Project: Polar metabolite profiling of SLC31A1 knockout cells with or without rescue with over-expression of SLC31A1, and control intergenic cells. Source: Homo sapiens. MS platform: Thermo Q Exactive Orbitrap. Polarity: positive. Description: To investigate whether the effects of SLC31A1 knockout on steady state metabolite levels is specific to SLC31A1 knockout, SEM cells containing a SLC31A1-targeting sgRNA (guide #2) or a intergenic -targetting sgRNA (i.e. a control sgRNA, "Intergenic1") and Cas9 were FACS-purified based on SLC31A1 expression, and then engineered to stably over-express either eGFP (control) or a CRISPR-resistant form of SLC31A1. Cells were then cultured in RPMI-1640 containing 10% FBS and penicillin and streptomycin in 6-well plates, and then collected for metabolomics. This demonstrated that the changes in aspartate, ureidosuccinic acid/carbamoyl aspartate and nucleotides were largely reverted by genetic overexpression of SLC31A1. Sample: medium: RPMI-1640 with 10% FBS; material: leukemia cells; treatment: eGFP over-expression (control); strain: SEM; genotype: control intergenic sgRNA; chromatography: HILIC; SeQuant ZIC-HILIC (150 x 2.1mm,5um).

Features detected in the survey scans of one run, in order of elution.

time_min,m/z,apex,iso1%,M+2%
1.29,315.167,7.5e5,-,-
1.29,195.160,7.4e5,-,-
1.29,256.140,7.4e5,-,-
1.29,332.147,7.3e5,-,-
1.29,277.177,7.3e5,-,-
1.29,321.167,7.2e5,-,-
1.29,246.146,7.1e5,-,-
1.29,176.118,7.1e5,-,-
1.29,301.152,7.1e5,-,-
1.29,160.108,7.0e5,-,-
1.32,124.092,3.8e5,-,-
1.37,178.123,1.6e6,-,-
1.43,265.141,1.2e6,-,-
1.43,176.101,3.7e5,-,-
1.56,838.560,2.6e6,46,-
1.56,904.590,1.9e6,57,-
1.56,339.289,1.1e6,-,-
1.56,885.547,1.0e6,-,-
1.56,884.543,9.3e5,-,-
1.56,653.550,7.5e5,-,-
1.59,790.565,3.2e6,-,-
1.59,385.274,3.0e6,27,-
1.59,84.507,2.8e6,-,-
1.59,836.545,2.7e6,51,-
1.59,625.519,2.6e6,45,-
1.59,885.368,2.3e6,61,-
1.59,629.549,1.8e6,48,-
1.59,577.519,1.8e6,48,-
1.59,887.564,1.6e6,71,-
1.59,603.535,1.6e6,52,-
1.59,788.543,1.4e6,-,-
1.59,96.068,1.3e6,-,-
1.59,606.554,9.7e5,-,-
1.59,878.569,8.8e5,-,-
1.59,599.503,8.2e5,-,-
1.59,176.105,7.8e5,-,-
1.59,812.544,7.3e5,-,-
1.59,814.558,6.8e5,-,-
1.59,575.503,4.8e5,-,-
1.62,651.534,8.3e5,-,-
1.62,774.541,4.8e5,-,-
1.64,764.523,1.5e6,48,-
1.64,818.605,1.5e6,56,-
1.67,605.550,1.9e6,-,-
1.67,754.538,1.4e6,63,-
1.67,663.453,8.9e5,-,-
1.67,728.522,8.8e5,-,-
1.67,610.184,8.1e5,-,-
1.67,818.569,7.2e5,-,-
1.67,92.509,6.8e5,-,-
1.67,87.174,5.5e5,-,-
1.67,789.546,5.0e5,-,-
1.69,800.616,3.3e6,56,-
1.69,87.398,3.3e6,-,-
1.69,772.621,3.3e6,-,-
1.69,84.620,3.3e6,-,-
1.69,720.552,3.1e6,50,-
1.69,792.590,3.0e6,72,-
1.69,796.583,2.9e6,57,-
1.69,678.477,2.8e6,39,-
1.69,722.507,2.8e6,54,-
1.69,81.394,2.7e6,-,-
1.69,634.452,2.7e6,32,-
1.69,84.619,2.6e6,-,-
1.69,590.426,2.5e6,29,-
1.69,804.554,2.5e6,66,-
1.69,798.600,2.5e6,62,-
1.69,87.623,2.4e6,-,-
1.69,716.559,2.3e6,58,-
1.69,778.574,2.3e6,56,-
1.69,776.556,2.2e6,50,-
1.69,860.616,2.1e6,62,-
1.69,81.393,2.1e6,-,-
1.69,820.620,2.0e6,53,-
1.69,87.511,1.9e6,-,-
1.69,546.400,1.9e6,-,-
1.69,748.525,1.9e6,59,-
1.69,678.507,1.8e6,-,-
1.69,731.606,1.8e6,-,-
1.69,690.541,1.8e6,47,-
1.69,84.285,1.7e6,-,-
1.69,87.509,1.6e6,-,-
1.69,664.528,1.6e6,44,-
1.69,520.509,1.6e6,46,-
1.69,820.584,1.5e6,57,-
1.69,84.283,1.4e6,-,-
1.69,700.572,1.4e6,-,-
1.69,89.842,1.4e6,-,-
1.69,778.538,1.4e6,54,-
1.69,880.586,1.4e6,61,-
1.69,90.066,1.3e6,-,-
1.69,822.600,1.3e6,-,-
1.69,78.173,1.3e6,-,-
1.69,740.523,1.3e6,46,-
1.69,716.523,1.2e6,-,-
1.69,433.317,1.2e6,-,-
1.69,684.203,1.2e6,-,-
1.69,279.158,1.1e6,-,-
1.69,882.599,1.1e6,-,-
1.69,87.735,1.1e6,-,-
